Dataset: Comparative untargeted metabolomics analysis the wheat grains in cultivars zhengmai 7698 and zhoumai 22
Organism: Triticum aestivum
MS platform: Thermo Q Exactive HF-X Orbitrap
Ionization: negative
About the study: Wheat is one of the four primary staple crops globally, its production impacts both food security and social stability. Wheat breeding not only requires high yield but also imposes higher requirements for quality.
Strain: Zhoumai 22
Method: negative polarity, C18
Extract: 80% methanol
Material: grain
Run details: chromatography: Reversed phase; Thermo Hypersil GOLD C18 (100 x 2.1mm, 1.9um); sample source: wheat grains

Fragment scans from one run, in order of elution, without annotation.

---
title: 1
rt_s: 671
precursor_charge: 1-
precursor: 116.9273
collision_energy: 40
peaks:
  54.7155: 13
  62.5539: 28
  73.7938: 10
  99.9255: 12
  116.9274: 100

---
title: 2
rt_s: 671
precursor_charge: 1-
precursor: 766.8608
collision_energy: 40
peaks:
  80.9993: 19
  224.1992: 18
  279.2363: 37
  300.9925: 100
  408.7824: 19
  601.2660: 21

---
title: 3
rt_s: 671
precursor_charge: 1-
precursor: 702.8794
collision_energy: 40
peaks:
  141.9200: 9
  215.0202: 9
  300.9867: 100
  342.3630: 9
  346.1473: 10
  457.4864: 9
  631.4125: 9

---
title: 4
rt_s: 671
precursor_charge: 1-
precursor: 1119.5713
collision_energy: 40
peaks:
  103.8840: 52
  300.9671: 54
  301.0007: 100
  380.0524: 48
  665.2742: 50

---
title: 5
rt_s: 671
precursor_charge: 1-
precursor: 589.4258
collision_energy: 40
peaks:
  112.9845: 100
  180.9724: 18
  248.9604: 48
  316.9479: 26
  384.9341: 3
  589.4272: 3

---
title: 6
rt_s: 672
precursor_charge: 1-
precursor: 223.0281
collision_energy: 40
peaks:
  74.9896: 7
  93.0002: 3
  112.9856: 1
  149.0087: 8
  202.9951: 1
  206.9970: 4
  223.0281: 100

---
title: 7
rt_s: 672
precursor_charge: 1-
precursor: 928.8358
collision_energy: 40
peaks:
  74.9406: 5
  129.8253: 6
  213.7647: 100
  213.7899: 10
  284.3155: 7
  301.0021: 23
  711.2926: 7

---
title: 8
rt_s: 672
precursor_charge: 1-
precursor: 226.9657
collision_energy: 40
peaks:
  70.9983: 4
  86.9926: 9
  102.9876: 12
  114.9876: 18
  130.9826: 81
  142.9929: 3
  158.9777: 100
  162.9998: 3
  178.9932: 2
  181.0735: 3
  206.9893: 3
  207.0089: 2

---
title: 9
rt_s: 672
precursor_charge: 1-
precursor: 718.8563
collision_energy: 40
peaks:
  52.6310: 13
  57.3319: 15
  62.4916: 46
  67.5971: 16
  90.7057: 15
  159.6074: 15
  167.3984: 16
  300.9816: 100
  381.6362: 19
  569.3810: 16
  710.6520: 27

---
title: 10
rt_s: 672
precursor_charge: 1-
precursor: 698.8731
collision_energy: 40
peaks:
  187.8632: 39
  300.9730: 100
  301.0123: 87
  592.8406: 38
  695.1933: 46

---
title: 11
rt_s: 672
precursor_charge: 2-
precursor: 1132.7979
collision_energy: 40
peaks:
  157.2570: 13
  159.0329: 12
  231.1294: 11
  300.9919: 100
  405.5195: 12
  710.1326: 26
  710.2743: 24
  853.3770: 12
  1328.5908: 13
  2182.3062: 13

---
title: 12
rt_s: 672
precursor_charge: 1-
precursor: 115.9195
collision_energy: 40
peaks:
  51.5665: 8
  62.5162: 16
  84.2581: 7
  95.6493: 7
  97.3318: 8
  99.9254: 18
  115.9197: 100

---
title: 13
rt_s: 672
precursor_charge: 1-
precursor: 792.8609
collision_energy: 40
peaks:
  112.9852: 17
  192.2176: 8
  215.1427: 100
  282.3381: 9
  300.9770: 25
  301.0141: 15
  497.0411: 10

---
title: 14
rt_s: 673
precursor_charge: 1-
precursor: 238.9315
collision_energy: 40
peaks:
  74.9897: 6
  91.0210: 9
  102.9557: 51
  112.9845: 5
  149.0100: 2
  170.9451: 2
  206.9984: 3
  222.9930: 3
  223.0281: 100

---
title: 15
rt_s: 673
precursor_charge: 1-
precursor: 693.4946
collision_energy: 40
peaks:
  63.0488: 13
  78.9581: 87
  152.9949: 58
  277.2177: 67
  279.2334: 59
  300.9911: 100
  413.2136: 29
  415.2298: 30

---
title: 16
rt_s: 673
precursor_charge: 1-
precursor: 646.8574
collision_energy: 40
peaks:
  116.1424: 18
  300.9653: 63
  301.0089: 100
  302.6935: 17
  385.1787: 15
  488.4631: 17

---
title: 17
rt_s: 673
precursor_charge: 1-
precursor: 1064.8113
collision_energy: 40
peaks:
  105.0264: 50
  119.9140: 49
  215.0165: 55
  300.9736: 100
  303.3643: 49
  591.8694: 57

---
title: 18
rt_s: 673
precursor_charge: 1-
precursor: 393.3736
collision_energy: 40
peaks:
  214.7641: 13
  214.8002: 3
  238.9513: 3
  248.9177: 3
  300.9798: 5
  393.3747: 100

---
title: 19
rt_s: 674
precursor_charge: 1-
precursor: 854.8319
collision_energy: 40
peaks:
  76.9178: 7
  100.1180: 7
  215.0009: 100
  300.9791: 21
  301.0150: 9
  502.3502: 8
  587.9153: 8
  648.0095: 7

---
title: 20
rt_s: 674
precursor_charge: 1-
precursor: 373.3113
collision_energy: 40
peaks:
  81.0333: 2
  122.0373: 1
  300.9971: 2
  331.3006: 4
  357.0183: 1
  373.3114: 100

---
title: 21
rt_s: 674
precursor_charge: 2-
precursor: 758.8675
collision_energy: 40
peaks:
  112.9840: 13
  117.1488: 4
  152.9949: 45
  213.5208: 18
  213.5470: 64
  255.2060: 8
  255.2332: 100
  279.2324: 29
  300.9851: 23
  391.2253: 15
  409.2357: 5
  415.2252: 7
  549.5025: 6
  671.4655: 58
  712.5365: 34

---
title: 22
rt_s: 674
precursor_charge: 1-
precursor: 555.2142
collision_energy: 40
peaks:
  97.0263: 4
  112.9846: 100
  123.1666: 4
  180.9729: 8
  248.9631: 6
  283.2645: 43
  300.9762: 14
  351.2521: 54
  419.2460: 8

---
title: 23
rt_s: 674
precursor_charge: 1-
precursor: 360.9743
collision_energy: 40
peaks:
  89.0233: 95
  112.9854: 15
  157.0110: 100
  159.1010: 6
  218.0679: 6
  225.0008: 13
  293.1811: 10
  300.9874: 38
  349.3451: 6

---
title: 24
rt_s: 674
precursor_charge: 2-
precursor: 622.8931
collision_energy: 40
peaks:
  112.9839: 67
  129.9198: 22
  283.2651: 29
  295.2936: 23
  300.9702: 100
  301.0136: 94
  315.2494: 21
  506.1546: 22
  557.8547: 23
  710.4147: 31
  710.5276: 36
  827.2917: 25
  987.5868: 26

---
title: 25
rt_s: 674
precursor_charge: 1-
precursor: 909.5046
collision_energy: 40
peaks:
  79.8775: 20
  117.0101: 24
  152.0235: 23
  241.0975: 22
  287.7803: 25
  300.9724: 100
  301.0157: 68
  710.3158: 34
  710.4311: 33
  845.1608: 27

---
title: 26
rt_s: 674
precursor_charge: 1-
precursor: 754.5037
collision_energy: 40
peaks:
  78.9584: 43
  96.9492: 35
  124.9619: 34
  148.0902: 37
  230.0840: 38
  295.2331: 44
  300.9738: 100
  301.0157: 37
  310.9419: 36
  376.7589: 39
  710.4492: 40

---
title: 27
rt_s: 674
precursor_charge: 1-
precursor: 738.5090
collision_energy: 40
peaks:
  78.9579: 34
  152.9950: 36
  214.2671: 30
  279.2015: 3
  279.2330: 100
  284.3048: 2
  300.9888: 9
  381.8604: 2
  458.2728: 2
  738.5106: 27

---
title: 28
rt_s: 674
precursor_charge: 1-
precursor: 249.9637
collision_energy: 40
peaks:
  83.0770: 3
  112.9844: 100
  113.9878: 100
  181.9768: 7
  206.1648: 4
  213.9236: 55

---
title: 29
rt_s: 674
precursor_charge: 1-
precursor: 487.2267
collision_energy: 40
peaks:
  112.9845: 95
  180.9740: 6
  283.2645: 82
  301.0017: 20
  348.0092: 6
  351.2518: 100
  479.4442: 6

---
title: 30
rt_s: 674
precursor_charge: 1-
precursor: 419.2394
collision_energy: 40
peaks:
  104.9534: 7
  112.9845: 59
  132.8424: 5
  252.2661: 5
  283.2645: 76
  291.3418: 5
  300.9716: 19
  301.0154: 13
  351.2513: 100
  373.3184: 17

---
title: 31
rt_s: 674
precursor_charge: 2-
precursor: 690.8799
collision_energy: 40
peaks:
  112.9839: 63
  240.5091: 21
  248.9566: 18
  271.1166: 20
  279.9977: 18
  280.3047: 16
  283.2632: 26
  300.9768: 100
  710.9540: 27

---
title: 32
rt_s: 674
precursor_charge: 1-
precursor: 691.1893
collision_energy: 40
peaks:
  51.9160: 19
  105.0537: 20
  112.9852: 42
  145.1681: 21
  300.9730: 100
  301.0156: 50
  301.7442: 21
  305.0302: 23
  351.2545: 22
  529.7432: 21
  648.1564: 26

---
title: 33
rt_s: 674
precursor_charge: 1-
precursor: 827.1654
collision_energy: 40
peaks:
  112.9856: 15
  189.2383: 18
  234.2320: 14
  276.1783: 22
  279.2349: 27
  280.2413: 19
  300.9655: 37
  301.0073: 100
  430.4354: 19
  435.3595: 18
  710.7509: 29
  770.2094: 19

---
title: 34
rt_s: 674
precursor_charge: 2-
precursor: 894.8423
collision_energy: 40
peaks:
  145.0998: 23
  158.3519: 27
  158.8713: 22
  162.8498: 23
  165.6148: 22
  221.6790: 45
  221.7004: 50
  221.7293: 27
  300.9369: 26
  301.0014: 100
  340.5542: 22
  526.5634: 26
  723.7651: 28

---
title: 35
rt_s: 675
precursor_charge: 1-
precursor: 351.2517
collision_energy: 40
peaks:
  283.2644: 100
  351.2518: 72

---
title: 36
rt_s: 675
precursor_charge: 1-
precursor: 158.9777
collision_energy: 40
peaks:
  70.9977: 6
  86.9926: 11
  102.9876: 30
  114.9876: 9
  130.9826: 100
  144.9984: 3
  158.9775: 8

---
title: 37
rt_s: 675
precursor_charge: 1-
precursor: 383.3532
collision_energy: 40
peaks:
  99.9249: 3
  110.9746: 21
  115.9197: 1
  116.9277: 4
  150.9525: 1
  178.9478: 2
  178.9629: 9
  300.9916: 9
  335.3340: 2
  337.3479: 44
  337.3955: 1
  365.3428: 1
  369.2500: 1
  383.3538: 100

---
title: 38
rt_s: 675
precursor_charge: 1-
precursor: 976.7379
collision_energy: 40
peaks:
  78.9579: 17
  152.9967: 6
  165.9233: 4
  201.1004: 3
  255.2331: 45
  267.9995: 4
  279.2332: 100
  300.9712: 18
  301.0146: 13
  573.4846: 4
  710.8164: 8
  976.7411: 67

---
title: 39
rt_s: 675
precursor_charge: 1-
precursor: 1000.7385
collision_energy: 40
peaks:
  78.9579: 19
  152.9963: 5
  214.8164: 3
  279.2331: 100
  300.9847: 16
  415.2315: 4
  554.1803: 3
  1000.7374: 56

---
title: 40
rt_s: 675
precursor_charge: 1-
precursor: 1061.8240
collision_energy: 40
peaks:
  129.0659: 9
  237.8816: 11
  256.0343: 8
  279.2321: 50
  283.2638: 100
  300.9865: 61
  673.3015: 11
  710.4038: 18

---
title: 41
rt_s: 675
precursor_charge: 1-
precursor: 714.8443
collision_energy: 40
peaks:
  54.9465: 25
  59.0130: 92
  71.0131: 40
  89.0236: 47
  119.8980: 30
  194.1176: 33
  300.9550: 30
  301.0034: 100
  345.7736: 31

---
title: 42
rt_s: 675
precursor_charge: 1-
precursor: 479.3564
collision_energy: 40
peaks:
  118.1036: 3
  124.0357: 3
  146.9851: 3
  163.8052: 3
  206.8977: 10
  274.8860: 7
  300.9971: 19
  337.1859: 7
  351.2017: 5
  479.3570: 100

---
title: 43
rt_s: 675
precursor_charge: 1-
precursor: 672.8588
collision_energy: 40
peaks:
  78.9585: 57
  152.9966: 48
  169.2120: 22
  255.2362: 61
  256.2398: 40
  279.2369: 23
  292.9919: 18
  301.0001: 100
  392.2328: 24
  433.3764: 17
  455.9572: 19
  477.4304: 17
  549.7708: 19

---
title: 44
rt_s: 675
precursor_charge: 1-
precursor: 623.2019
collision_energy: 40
peaks:
  112.9847: 88
  248.9616: 26
  264.7790: 19
  279.7172: 17
  283.2681: 34
  300.9726: 100
  301.0158: 48
  351.2550: 43
  507.0325: 24

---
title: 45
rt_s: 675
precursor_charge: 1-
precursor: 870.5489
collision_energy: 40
peaks:
  134.0411: 15
  135.8999: 16
  159.1727: 18
  187.8522: 18
  224.8994: 17
  300.9628: 35
  301.0053: 100
  450.1121: 18
  569.1190: 17
  710.9990: 35

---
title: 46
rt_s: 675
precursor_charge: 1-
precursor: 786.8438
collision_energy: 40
peaks:
  81.0925: 41
  152.8187: 48
  251.8629: 44
  300.9728: 99
  301.0124: 100
  309.3622: 47
  374.0770: 43
  402.0401: 57
  571.4567: 47

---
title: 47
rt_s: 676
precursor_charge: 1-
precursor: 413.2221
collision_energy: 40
peaks:
  74.9310: 3
  118.9660: 8
  139.9742: 3
  146.9617: 7
  160.9779: 8
  267.8669: 3
  283.2655: 4
  300.9611: 4
  301.0030: 18
  381.2027: 9
  383.2181: 12
  385.2305: 4
  397.1975: 3
  413.2224: 100

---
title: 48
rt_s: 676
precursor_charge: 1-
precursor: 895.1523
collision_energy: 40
peaks:
  78.9874: 13
  112.9843: 14
  148.8475: 11
  300.9956: 100
  362.4071: 13
  527.1053: 14
  702.1169: 15
  710.3112: 26
  728.4315: 13
  788.4290: 12
  842.0400: 13

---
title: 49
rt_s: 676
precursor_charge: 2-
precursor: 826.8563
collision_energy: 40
peaks:
  151.8527: 8
  159.0784: 8
  175.3483: 8
  183.9541: 8
  214.7063: 100
  214.7318: 27
  279.2341: 60
  280.2361: 32
  281.2388: 18
  300.9852: 33
  342.0438: 9
  766.5387: 32

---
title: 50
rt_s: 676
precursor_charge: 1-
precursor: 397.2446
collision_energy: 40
peaks:
  90.9323: 18
  96.9594: 3
  146.9228: 14
  192.9284: 16
  260.9195: 5
  283.2680: 14
  300.9810: 6
  339.2433: 10
  341.2550: 27
  355.2344: 5
  369.2500: 44
  397.2446: 100

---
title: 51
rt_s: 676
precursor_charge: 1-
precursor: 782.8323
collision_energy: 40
peaks:
  74.0326: 11
  76.9716: 11
  130.8428: 10
  214.2126: 12
  300.9911: 100
  445.7365: 13
  710.5251: 25

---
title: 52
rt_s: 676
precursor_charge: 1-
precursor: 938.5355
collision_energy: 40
peaks:
  70.9237: 8
  105.0420: 9
  112.9846: 8
  215.8975: 100
  217.8811: 11
  263.9930: 9
  301.0011: 18
  608.7518: 9
  763.6246: 11
  831.4996: 11

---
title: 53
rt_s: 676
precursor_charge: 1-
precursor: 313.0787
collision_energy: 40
peaks:
  74.9898: 27
  91.0210: 100
  93.0008: 10
  101.8827: 5
  130.9436: 7
  146.9604: 6
  159.1801: 6
  176.9613: 6
  225.0226: 6
  252.9897: 6
  264.9903: 6
  273.0017: 5
  300.9842: 30

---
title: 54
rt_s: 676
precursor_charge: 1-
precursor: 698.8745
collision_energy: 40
peaks:
  189.0441: 26
  199.0638: 23
  300.9731: 100
  301.0158: 58
  577.6392: 24

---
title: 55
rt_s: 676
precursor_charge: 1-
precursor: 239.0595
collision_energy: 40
peaks:
  74.9895: 5
  91.0209: 6
  102.9556: 38
  112.9846: 3
  149.0101: 2
  222.9930: 3
  223.0050: 4
  223.0281: 100

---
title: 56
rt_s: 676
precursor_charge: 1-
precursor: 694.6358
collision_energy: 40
peaks:
  78.9583: 18
  88.8894: 15
  152.9953: 17
  300.9752: 81
  301.0171: 28
  349.3513: 32
  351.3682: 20
  386.1714: 18
  392.7761: 16
  495.7375: 17
  694.6371: 100

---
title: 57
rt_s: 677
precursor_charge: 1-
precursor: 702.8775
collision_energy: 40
peaks:
  50.2903: 14
  62.4930: 21
  62.4960: 22
  81.7568: 14
  109.0670: 17
  109.7634: 15
  132.3541: 14
  270.5250: 15
  300.9816: 100
  378.8806: 18

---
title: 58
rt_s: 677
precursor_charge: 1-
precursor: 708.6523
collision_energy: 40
peaks:
  66.9113: 30
  67.9051: 30
  77.0939: 39
  141.0726: 30
  165.0660: 33
  171.0387: 31
  255.1049: 36
  300.9798: 100
  365.3841: 42
  708.6589: 94

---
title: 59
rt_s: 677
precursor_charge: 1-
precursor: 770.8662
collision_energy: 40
peaks:
  93.9583: 14
  279.2339: 20
  281.2520: 18
  300.9731: 100
  301.0158: 52
  305.6677: 18
  492.2306: 16
  520.2078: 20
  710.0764: 28

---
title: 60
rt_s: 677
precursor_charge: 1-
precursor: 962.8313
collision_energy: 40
peaks:
  74.9247: 17
  107.0067: 20
  300.9747: 100
  301.0171: 42
  396.1757: 18
  546.4064: 19
  709.8373: 52
